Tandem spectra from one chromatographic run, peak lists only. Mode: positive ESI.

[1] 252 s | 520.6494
Ion m/z | rel_int
--- | ---
133.087 | 100
89.061 | 78
177.114 | 40
102.069 | 32
124.082 | 26
73.030 | 24
80.056 | 20
146.094 | 19
144.078 | 16
87.047 | 13
166.092 | 12
155.100 | 11
58.044 | 9
188.105 | 7
111.075 | 7
134.086 | 7
174.074 | 6
262.130 | 6
131.064 | 6
117.091 | 6
218.102 | 5
481.268 | 5
152.060 | 5
137.063 | 5
240.112 | 4
90.065 | 4
73.066 | 4
120.077 | 4

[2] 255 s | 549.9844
Ion m/z | rel_int
--- | ---
133.088 | 100
177.113 | 75
89.061 | 67
144.078 | 60
221.139 | 22
166.091 | 21
102.068 | 20
124.082 | 20
174.074 | 17
188.104 | 14
152.060 | 13
210.116 | 12
146.096 | 12
131.065 | 9
196.090 | 9
175.095 | 7
481.266 | 7

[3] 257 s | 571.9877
Ion m/z | rel_int
--- | ---
571.988 | 100
133.087 | 55
570.315 | 34
569.981 | 33
89.061 | 30
177.113 | 28
144.078 | 26
102.069 | 17
124.082 | 16
166.090 | 14
146.095 | 12
221.139 | 10
188.106 | 8
155.100 | 7
80.056 | 7
481.270 | 6
569.320 | 6
210.118 | 5
437.241 | 5
175.099 | 4
393.210 | 4
178.114 | 3
525.291 | 3

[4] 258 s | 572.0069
Ion m/z | rel_int
--- | ---
133.086 | 100
89.061 | 66
177.114 | 48
102.069 | 40
124.082 | 35
144.077 | 26
80.056 | 25
146.095 | 21
569.980 | 15
221.139 | 13
166.092 | 11
570.314 | 10
437.232 | 10
87.048 | 9
393.211 | 9
168.107 | 9
134.090 | 9
569.325 | 9
131.071 | 8
525.291 | 8
349.186 | 7
481.263 | 7
155.102 | 6
523.271 | 6
73.030 | 5
188.103 | 5
190.124 | 5
551.312 | 4

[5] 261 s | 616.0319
Ion m/z | rel_int
--- | ---
133.087 | 100
89.061 | 50
177.113 | 45
144.079 | 39
124.082 | 36
102.069 | 31
146.095 | 21
614.344 | 19
166.092 | 18
221.140 | 15
155.099 | 14
614.009 | 14
131.072 | 8
134.091 | 8
613.343 | 8
481.267 | 7
188.107 | 7
569.319 | 7
437.237 | 7
540.012 | 6
80.057 | 6
199.129 | 6
168.108 | 5
525.292 | 5
73.032 | 4
419.224 | 4
349.185 | 4
111.074 | 4

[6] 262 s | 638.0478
Ion m/z | rel_int
--- | ---
133.087 | 100
177.114 | 40
89.062 | 39
124.082 | 32
102.069 | 28
144.079 | 27
146.095 | 20
166.091 | 18
87.046 | 14
221.140 | 13
188.105 | 13
80.056 | 10
155.101 | 7
73.030 | 7
117.093 | 6
137.064 | 6
232.131 | 5
175.096 | 5
131.069 | 5
111.073 | 4
210.118 | 4
134.092 | 4
178.118 | 4
58.045 | 4
507.280 | 3
199.127 | 3

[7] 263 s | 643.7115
Ion m/z | rel_int
--- | ---
133.087 | 100
177.114 | 48
89.061 | 46
144.079 | 37
124.082 | 27
102.068 | 27
166.092 | 25
146.096 | 20
221.140 | 18
155.099 | 13
188.104 | 11
80.057 | 10
613.342 | 9
602.027 | 8
569.321 | 7
437.240 | 7
481.263 | 7
131.075 | 7
168.108 | 6
349.186 | 6
73.030 | 5
178.118 | 5
149.085 | 5

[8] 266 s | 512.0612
Ion m/z | rel_int
--- | ---
133.087 | 100
89.061 | 61
102.070 | 41
177.112 | 39
124.082 | 29
73.030 | 21
80.057 | 20
144.078 | 14
87.047 | 14
174.074 | 11
146.095 | 9
152.061 | 8
134.091 | 8
166.093 | 8
58.043 | 7
131.066 | 6
155.098 | 6
481.266 | 6
221.140 | 6
178.117 | 6
117.093 | 6
196.089 | 5
161.067 | 5
139.051 | 5
168.110 | 5
175.097 | 5
137.066 | 5
262.127 | 4

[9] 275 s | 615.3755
Ion m/z | rel_int
--- | ---
133.087 | 100
124.082 | 55
89.061 | 54
177.114 | 47
102.069 | 37
146.096 | 25
144.079 | 23
166.092 | 19
221.141 | 16
73.030 | 14
188.103 | 13
155.099 | 12
168.108 | 11
393.210 | 9
131.067 | 8
613.348 | 8
87.046 | 7
134.092 | 7
437.233 | 6
80.055 | 6
481.263 | 6
178.117 | 5
419.227 | 5
199.127 | 5
349.187 | 4
569.324 | 4
525.288 | 4
111.070 | 4

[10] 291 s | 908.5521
Ion m/z | rel_int
--- | ---
133.087 | 100
177.114 | 49
124.082 | 45
89.061 | 43
102.069 | 29
146.095 | 26
144.079 | 15
155.099 | 14
87.046 | 14
221.139 | 11
166.091 | 11
80.056 | 9
175.098 | 9
190.124 | 7
117.091 | 6
73.030 | 6
168.109 | 6
199.126 | 6
131.069 | 5
188.104 | 5
159.104 | 5
232.131 | 4
161.120 | 4
134.091 | 4
219.124 | 4
907.007 | 4
178.119 | 3
235.795 | 3

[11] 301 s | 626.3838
Ion m/z | rel_int
--- | ---
623.035 | 100
624.037 | 30
133.088 | 16
89.061 | 10
124.082 | 9
541.012 | 8
102.069 | 8
177.115 | 7
559.021 | 4
144.078 | 4
622.033 | 3
478.994 | 3
166.092 | 3
87.045 | 3
80.056 | 3
146.095 | 3
73.030 | 3
540.011 | 3
456.994 | 2

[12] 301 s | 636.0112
Ion m/z | rel_int
--- | ---
133.087 | 100
124.082 | 55
177.112 | 52
89.061 | 44
102.069 | 42
146.095 | 42
144.077 | 20
166.092 | 20
80.056 | 16
73.030 | 15
221.138 | 11
188.106 | 11
155.100 | 11
87.046 | 10
232.130 | 9
481.266 | 8
113.062 | 8
111.073 | 7
174.075 | 7
117.092 | 6
134.094 | 6
525.289 | 5
115.077 | 5
210.121 | 4
190.120 | 4
393.214 | 4
277.097 | 4
58.044 | 4

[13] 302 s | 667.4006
Ion m/z | rel_int
--- | ---
133.086 | 100
124.082 | 60
89.062 | 51
102.069 | 41
177.113 | 38
146.094 | 31
144.079 | 20
166.092 | 17
168.108 | 15
73.031 | 13
80.057 | 13
188.103 | 12
155.101 | 11
87.045 | 10
221.139 | 8
134.093 | 7
58.045 | 7
613.340 | 7
210.119 | 6
149.085 | 5
525.284 | 5
175.089 | 5
131.071 | 5
117.092 | 5
190.123 | 5
178.116 | 4
232.133 | 4
570.320 | 4

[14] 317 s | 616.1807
Ion m/z | rel_int
--- | ---
616.180 | 100
557.167 | 37
540.012 | 13
558.175 | 13
133.087 | 6
614.184 | 5
558.021 | 5
477.992 | 4
555.172 | 4
393.974 | 3
475.998 | 3
559.178 | 3
415.975 | 3
331.959 | 3
455.994 | 2
498.154 | 2
413.975 | 2
177.113 | 2
351.960 | 2
299.143 | 2
391.975 | 1
287.948 | 1
559.145 | 1
166.092 | 1
73.029 | 1
267.942 | 1

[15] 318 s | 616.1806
Ion m/z | rel_int
--- | ---
616.180 | 100
557.168 | 35
540.007 | 16
558.169 | 13
614.187 | 5
393.975 | 5
558.018 | 5
413.978 | 4
415.972 | 4
289.944 | 4
477.991 | 3
559.171 | 3
476.000 | 3
124.082 | 3
331.954 | 2
133.085 | 2
555.181 | 2
455.996 | 2
89.061 | 2
498.158 | 2
287.947 | 2
556.174 | 2
269.941 | 2
352.951 | 1
543.150 | 1
290.930 | 1
333.947 | 1

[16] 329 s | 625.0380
Ion m/z | rel_int
--- | ---
622.033 | 100
623.036 | 17
540.009 | 11
477.991 | 4
558.020 | 4
475.996 | 2
393.974 | 2

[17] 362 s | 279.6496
Ion m/z | rel_int
--- | ---
184.075 | 100
112.991 | 41
136.932 | 39
125.000 | 37
162.949 | 35
180.958 | 32
154.943 | 30
104.108 | 25
198.970 | 21
228.980 | 18
192.959 | 14
210.968 | 13
86.099 | 12
172.953 | 11
163.018 | 10
139.032 | 10
118.922 | 9
130.027 | 9
131.001 | 9
149.015 | 9
135.921 | 7
93.072 | 7
216.983 | 6
110.977 | 6
167.044 | 6
240.036 | 6
240.105 | 6
185.078 | 6

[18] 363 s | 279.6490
Ion m/z | rel_int
--- | ---
184.074 | 100
104.107 | 46
162.948 | 37
136.933 | 35
125.002 | 28
112.994 | 28
198.970 | 25
154.944 | 24
131.004 | 22
139.032 | 22
180.957 | 22
86.098 | 19
118.923 | 15
192.957 | 14
166.068 | 13
185.077 | 12
216.980 | 11
95.086 | 10
163.016 | 9
84.963 | 9
135.922 | 9
102.972 | 9

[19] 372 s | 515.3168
Ion m/z | rel_int
--- | ---
459.251 | 100
104.108 | 36
313.275 | 25
146.983 | 17
460.256 | 11
184.073 | 7
478.328 | 5
485.780 | 4
86.097 | 4
239.239 | 3
459.194 | 3
415.219 | 3

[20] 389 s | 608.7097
Ion m/z | rel_int
--- | ---
133.086 | 100
89.060 | 70
247.211 | 61
451.238 | 56
177.114 | 46
102.071 | 45
221.143 | 45
146.096 | 43
407.204 | 39
144.077 | 36
124.080 | 32
248.209 | 31
495.261 | 31
155.104 | 29

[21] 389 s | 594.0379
Ion m/z | rel_int
--- | ---
133.087 | 100
247.208 | 100
177.113 | 89
144.079 | 83
407.210 | 65
166.094 | 51
451.234 | 47
291.232 | 46
495.261 | 43
184.074 | 42
102.070 | 36
121.066 | 34
71.087 | 33
80.055 | 29

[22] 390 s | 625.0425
Ion m/z | rel_int
--- | ---
622.034 | 100
623.036 | 17
540.009 | 11
477.994 | 5
558.020 | 4
475.997 | 3
393.974 | 2
455.990 | 2

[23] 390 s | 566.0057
Ion m/z | rel_int
--- | ---
566.001 | 100
563.994 | 58
564.328 | 48
133.087 | 21
407.208 | 15
144.079 | 14
89.064 | 13
451.235 | 13
539.288 | 9
408.210 | 9
495.259 | 9
247.207 | 8
177.113 | 7
121.067 | 6
124.081 | 6
477.229 | 6
165.090 | 6
221.144 | 6
146.092 | 6

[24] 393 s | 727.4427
Ion m/z | rel_int
--- | ---
727.441 | 100
133.086 | 7
177.114 | 7
144.077 | 5
724.428 | 4
291.234 | 4
451.232 | 3
121.067 | 3
724.940 | 3
725.437 | 3
407.211 | 3
147.082 | 3
247.206 | 2
248.212 | 2
165.094 | 2
495.258 | 2
661.899 | 2
166.093 | 2
210.122 | 2

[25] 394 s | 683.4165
Ion m/z | rel_int
--- | ---
683.413 | 100
133.087 | 7
177.116 | 7
680.406 | 5
89.062 | 5
681.404 | 3
680.907 | 3
166.092 | 3
407.214 | 3
451.234 | 3
124.081 | 2
247.207 | 2
617.368 | 2
617.876 | 2
144.082 | 2
102.069 | 2

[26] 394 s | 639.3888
Ion m/z | rel_int
--- | ---
639.387 | 100
636.382 | 8
636.874 | 7
144.079 | 6
133.086 | 4
221.142 | 4
247.205 | 3
637.390 | 3
291.236 | 3
177.111 | 3
451.246 | 3
89.060 | 3
121.067 | 2
124.082 | 2

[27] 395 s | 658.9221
Ion m/z | rel_int
--- | ---
133.089 | 100
247.206 | 65
89.059 | 58
177.114 | 47
291.237 | 40

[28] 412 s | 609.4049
Ion m/z | rel_int
--- | ---
609.404 | 100
166.094 | 5
89.061 | 5

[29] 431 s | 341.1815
Ion m/z | rel_int
--- | ---
341.182 | 100
211.072 | 12
183.035 | 6
205.052 | 5

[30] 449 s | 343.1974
Ion m/z | rel_int
--- | ---
343.197 | 100
263.097 | 6
165.026 | 4
151.007 | 3
153.027 | 3
123.013 | 3
211.076 | 3
71.952 | 2
193.056 | 2
105.003 | 2
211.100 | 2
245.091 | 2
201.043 | 2
128.987 | 2
169.022 | 2
341.268 | 2
171.037 | 2
241.077 | 2

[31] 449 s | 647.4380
Ion m/z | rel_int
--- | ---
343.197 | 100
344.201 | 21
361.208 | 19
362.209 | 5
645.426 | 3
345.196 | 2
327.224 | 2

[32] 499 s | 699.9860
Ion m/z | rel_int
--- | ---
699.982 | 100
563.379 | 8

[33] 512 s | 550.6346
Ion m/z | rel_int
--- | ---
550.634 | 100

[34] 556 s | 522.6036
Ion m/z | rel_int
--- | ---
522.605 | 100

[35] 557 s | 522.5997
Ion m/z | rel_int
--- | ---
522.602 | 100
522.264 | 4

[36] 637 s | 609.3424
Ion m/z | rel_int
--- | ---
609.344 | 100
607.528 | 8
80.950 | 4

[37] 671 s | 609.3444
Ion m/z | rel_int
--- | ---
609.345 | 100
90.976 | 3
607.336 | 3
216.921 | 3
218.924 | 2

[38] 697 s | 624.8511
Ion m/z | rel_int
--- | ---
622.034 | 100
623.035 | 16
540.010 | 11
477.993 | 5
216.925 | 5
226.953 | 5
158.965 | 3
558.020 | 3
393.973 | 2

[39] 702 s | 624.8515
Ion m/z | rel_int
--- | ---
622.033 | 100
623.034 | 13
540.010 | 10
226.953 | 7
216.925 | 6
558.021 | 4
477.991 | 4
158.964 | 3
331.952 | 3
475.995 | 2
455.991 | 2

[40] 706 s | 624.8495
Ion m/z | rel_int
--- | ---
622.033 | 100
623.037 | 17
540.010 | 13
216.925 | 7
226.952 | 5
477.995 | 5
158.966 | 3
393.970 | 3
415.971 | 3
558.016 | 3
476.004 | 3
218.921 | 2

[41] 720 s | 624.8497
Ion m/z | rel_int
--- | ---
622.032 | 100
623.035 | 14
540.009 | 12
477.996 | 4
558.022 | 4
475.994 | 2
158.965 | 2
226.952 | 2

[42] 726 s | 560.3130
Ion m/z | rel_int
--- | ---
560.314 | 100
494.271 | 7
537.965 | 5
80.948 | 5
242.850 | 5
537.290 | 4
158.964 | 4
184.888 | 4
537.624 | 3
133.088 | 3

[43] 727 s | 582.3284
Ion m/z | rel_int
--- | ---
582.326 | 100
537.290 | 6
80.949 | 5
516.789 | 5
158.966 | 4
242.850 | 3
579.658 | 3
580.311 | 3
184.889 | 3

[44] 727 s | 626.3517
Ion m/z | rel_int
--- | ---
626.351 | 100
623.036 | 72
624.034 | 23
581.991 | 11
541.014 | 10
581.321 | 9
624.679 | 8
226.952 | 7
158.965 | 6
581.653 | 5
624.838 | 5
478.998 | 4
90.977 | 4
540.005 | 4
622.031 | 4
216.922 | 3
624.341 | 3
133.085 | 3
601.339 | 3
600.663 | 3
394.977 | 3
557.976 | 3
610.667 | 3
560.816 | 3
218.920 | 3
624.380 | 3
177.113 | 3
80.948 | 2

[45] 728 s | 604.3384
Ion m/z | rel_int
--- | ---
604.341 | 100
601.672 | 54
601.335 | 43
602.006 | 38
581.316 | 20
581.653 | 20
557.311 | 19
602.340 | 16
602.829 | 15
557.643 | 15
586.664 | 14
557.982 | 11
581.993 | 8
158.964 | 8
600.995 | 8
133.088 | 7
582.316 | 6
80.950 | 6
216.928 | 6
513.612 | 6
561.957 | 6
206.898 | 5
177.132 | 5
558.317 | 4
585.987 | 4
226.955 | 4
527.957 | 4

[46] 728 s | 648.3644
Ion m/z | rel_int
--- | ---
648.365 | 100
645.364 | 47
645.698 | 45
646.033 | 31
625.681 | 22
625.349 | 22
601.674 | 21
646.362 | 15
601.336 | 13
645.021 | 11
626.008 | 9
226.952 | 8
646.846 | 8
646.702 | 7
602.003 | 7
626.344 | 7
582.323 | 7
630.695 | 6
629.353 | 5
210.116 | 5
557.650 | 5
581.316 | 5
602.351 | 5
557.310 | 5
631.016 | 5
605.997 | 4
158.964 | 4
144.078 | 4

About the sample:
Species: Homo sapiens
Acquired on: impact
Material: intestinal biopsy
Clinical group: inflammatory bowel disease
